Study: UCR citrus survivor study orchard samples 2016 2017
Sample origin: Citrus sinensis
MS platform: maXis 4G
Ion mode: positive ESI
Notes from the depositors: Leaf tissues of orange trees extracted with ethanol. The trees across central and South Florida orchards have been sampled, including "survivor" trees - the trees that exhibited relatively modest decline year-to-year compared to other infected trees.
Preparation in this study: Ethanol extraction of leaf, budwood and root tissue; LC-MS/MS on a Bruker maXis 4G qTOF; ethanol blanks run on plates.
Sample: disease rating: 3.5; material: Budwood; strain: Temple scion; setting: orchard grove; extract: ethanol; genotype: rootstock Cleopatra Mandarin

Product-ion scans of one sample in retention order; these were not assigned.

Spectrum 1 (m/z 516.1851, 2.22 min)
strong (>30%): 175.0369 207.0633
medium (5-30%): 121.0646 147.0449 152.1052 208.0669 234.1118 351.1037 369.1100 516.1846
weak (<5%): 119.0474

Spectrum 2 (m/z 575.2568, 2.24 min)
strong (>30%): 536.1494 575.2563
medium (5-30%): 121.0263 160.0756 183.0789 191.1172 195.0790 196.0841 207.0613 223.0956 229.0672 247.0785 367.1399 382.1627 537.1459 555.1555 572.2720 573.2698

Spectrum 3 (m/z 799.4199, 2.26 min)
strong (>30%): 799.4211
weak (<5%): 145.0466 172.0667 175.0406 207.0598 209.1393 229.0851 237.1364 291.0948 308.1674 339.0883 441.2282 520.2161 555.2303 626.2136 657.3813 771.4307 782.3871

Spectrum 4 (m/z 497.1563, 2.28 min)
strong (>30%): 229.0838 350.1050
medium (5-30%): 147.0443 159.0835 161.1004 165.0699 177.0522 183.0799 187.0735 207.0617 211.0704 212.0800 230.0879 247.0943 322.1036 351.0976 494.1576 497.1543

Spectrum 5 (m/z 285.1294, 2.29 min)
strong (>30%): 285.1295
weak (<5%): 93.0675 119.0852 121.0221 135.0492 174.0575 181.0876 219.0120 229.0645 243.0604 258.0772 264.0923 268.0515 273.0436 273.0691 274.1057 277.0589 277.0934

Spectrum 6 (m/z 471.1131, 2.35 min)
strong (>30%): 223.0594 288.1226 468.1860
medium (5-30%): 137.0598 191.0792 207.0636 218.0806 219.0699 224.0574 246.1105 285.1371 289.1249 325.1358 383.0991 450.1661 451.1781 469.1884 471.1082

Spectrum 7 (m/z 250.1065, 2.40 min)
strong (>30%): 98.9742 176.0720 177.0076 220.1060 229.1049 238.1119
medium (5-30%): 122.0611 123.1176 147.1181 160.0369 195.0189 203.1758 219.0030 219.0209 224.0591 230.9807 237.0222 250.1061

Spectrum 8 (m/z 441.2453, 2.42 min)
strong (>30%): 441.2461
medium (5-30%): 203.0534 207.0661 321.0934 439.2275
weak (<5%): 147.0421 159.1188 179.0716 200.0715 204.0623 209.0714 219.0146 230.0899 249.0805 373.1021 377.1631 399.0085 439.1124

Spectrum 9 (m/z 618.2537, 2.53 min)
strong (>30%): 234.1108 618.2526
medium (5-30%): 190.0835 235.1155 250.1065 258.0812 616.2021
weak (<5%): 223.0937 251.1067

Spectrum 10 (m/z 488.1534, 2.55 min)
strong (>30%): 240.1003
medium (5-30%): 105.0184 105.0338 118.0635 159.1172 201.0546 201.1669 207.0598 221.1890 239.2020 241.1023 337.1065 355.0741 355.1159 469.1894 488.1572
weak (<5%): 144.0967 249.0554

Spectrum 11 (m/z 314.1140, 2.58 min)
strong (>30%): 121.0267 147.0421 149.0578 245.0863 282.0956 296.1305
medium (5-30%): 97.9895 148.0400 180.0791 183.0356 193.0827 193.1048 200.0498 215.0507 225.0818 277.1034 289.1125 297.1290

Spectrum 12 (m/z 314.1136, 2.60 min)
strong (>30%): 147.0415 149.0557 296.1217
medium (5-30%): 146.1024 151.0353 168.0556 185.0365 191.0525 212.0164 212.0561 219.0171 237.0298 271.0636 273.0847 285.0661 294.0963 297.1285 299.0899

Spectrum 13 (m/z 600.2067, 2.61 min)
strong (>30%): 232.0949 264.1207 600.2042
medium (5-30%): 175.0357 189.0773 207.0638 233.0951 234.1050 244.0574 273.0540 394.1503
weak (<5%): 190.0811 208.0665 219.0663 220.0967

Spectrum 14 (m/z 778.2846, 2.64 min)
strong (>30%): 778.2860
medium (5-30%): 145.0608 179.0482 193.0462 219.0402 237.0492 413.1919 528.2083 649.2443
weak (<5%): 177.0378 199.0713 207.0638 375.1837 455.1996 546.2150 605.2548 631.2361 650.2419

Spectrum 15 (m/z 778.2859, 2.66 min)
strong (>30%): 193.0463 778.2899
medium (5-30%): 121.0623 127.0370 145.0600 177.0510 177.1675 179.0473 180.0556 183.0877 207.0629 213.0909 245.0762 366.0920 369.1130 457.2052 587.2491 649.2463

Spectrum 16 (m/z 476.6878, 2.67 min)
strong (>30%): 444.6864 476.6873
medium (5-30%): 130.0646 402.1598 436.1765 445.1900 445.6949
weak (<5%): 177.0572 232.0995 234.1078 281.1009 388.1678 395.6638 402.6592 409.1608 430.6883 431.1856 470.1897

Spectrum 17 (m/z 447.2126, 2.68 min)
strong (>30%): 121.0625 134.0569 447.2137
medium (5-30%): 85.0315 91.0589 131.0500 147.0448 152.0697 161.1331 207.0668 237.0362 237.1138 265.0688 283.0795 338.0903 361.1389 370.4439 429.0902

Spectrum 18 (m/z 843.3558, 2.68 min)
strong (>30%): 224.1060 477.1904 602.2385 843.3510
medium (5-30%): 121.0635 127.0380 147.0430 152.1047 177.0522 193.0437 199.0543 207.0664 234.1120 402.1655 444.6931 476.6906 527.1312 841.3129

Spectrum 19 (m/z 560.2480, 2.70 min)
strong (>30%): 152.1060 175.0389 207.0638 229.0845 247.0961 560.2477
medium (5-30%): 119.0491 121.0616 143.0491 151.0414 187.0751 234.1112 248.1007 297.0637 337.1031 373.1287 409.1553 558.2253

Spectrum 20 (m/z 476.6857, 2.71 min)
strong (>30%): 444.6857 476.6891
medium (5-30%): 130.0625 151.0372 317.1247 366.1511 402.1678 436.1762 437.6840 445.1897 445.6933 469.6878
weak (<5%): 176.0639 259.0991 360.1363 409.1703 431.1926 436.6694

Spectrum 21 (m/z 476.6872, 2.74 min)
strong (>30%): 444.6882 476.6813
medium (5-30%): 122.1053 133.0484 133.1040 145.0622 147.0429 176.0686 177.0545 207.1207 251.0533 288.0469 337.1053 431.1499 436.1710 445.1883 473.4801 474.1547

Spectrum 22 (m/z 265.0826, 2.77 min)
strong (>30%): 265.0854
medium (5-30%): 85.0258 119.0462 147.0390 161.0117 163.0746 163.1473 175.0396 179.0205 191.0273 197.0143 205.0889 219.0083 221.0397 233.1167 237.0239 263.0765 263.0992

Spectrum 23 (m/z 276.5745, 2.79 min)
strong (>30%): 175.0381 207.0636 222.0446 256.0615 265.0811
medium (5-30%): 98.9742 119.0484 124.9896 143.0018 147.0441 177.0074 179.0208 185.0107 203.0238 221.0303 231.0510 237.0259 263.0407

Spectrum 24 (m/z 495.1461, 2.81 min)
strong (>30%): 409.1089 495.1479
medium (5-30%): 177.0501 207.0614 229.0834 391.1029 410.1178
weak (<5%): 175.0383 237.0224 349.0608 349.0866 356.0772 369.1094 371.1195 492.1370

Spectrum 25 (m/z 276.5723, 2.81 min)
strong (>30%): 175.0380 203.0203 207.0632 221.0300 222.0446 256.0544 265.0809
medium (5-30%): 121.0260 159.0807 179.0204 191.0294 192.0368 203.0694 208.0613 237.0291 245.0329 247.0922 257.1322

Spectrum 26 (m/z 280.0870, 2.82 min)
strong (>30%): 280.0864
medium (5-30%): 85.0262 110.9724 175.0134 201.0107 219.0200 237.0292 241.0443 254.0496 269.0680 271.0801 272.0562
weak (<5%): 110.0159 146.9899 161.0178 188.9999 211.0227 221.0783

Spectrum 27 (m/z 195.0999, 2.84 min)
strong (>30%): 154.0615 163.0744 195.0996
medium (5-30%): 135.0770 139.0371 155.0637
weak (<5%): 103.0535 107.0470 135.0432 164.0773 174.9752

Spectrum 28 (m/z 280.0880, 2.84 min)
strong (>30%): 280.0884
medium (5-30%): 91.0553 128.9844 153.0449 159.0377 162.0371 162.0698 186.0974 207.0536 213.0535 216.0632 219.0177 237.0299 255.0372 269.0674 270.0110 271.0800 272.0507

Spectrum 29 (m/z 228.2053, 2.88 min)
strong (>30%): 183.1475 228.2054
medium (5-30%): 81.0677 93.0545 145.0551 156.1196 156.1363 160.0261 165.1575 167.0652 170.0608 175.0310 184.1483 189.0477 193.1147 201.0873 222.0262 225.0448

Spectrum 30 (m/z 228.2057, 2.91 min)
strong (>30%): 156.1351 183.1499 214.0548 228.2035
medium (5-30%): 131.0479 140.9565 150.1067 161.0598 163.0378 173.0563 175.0389 176.0397 184.1522 187.0398 189.0524 206.0252 211.0744 216.0849
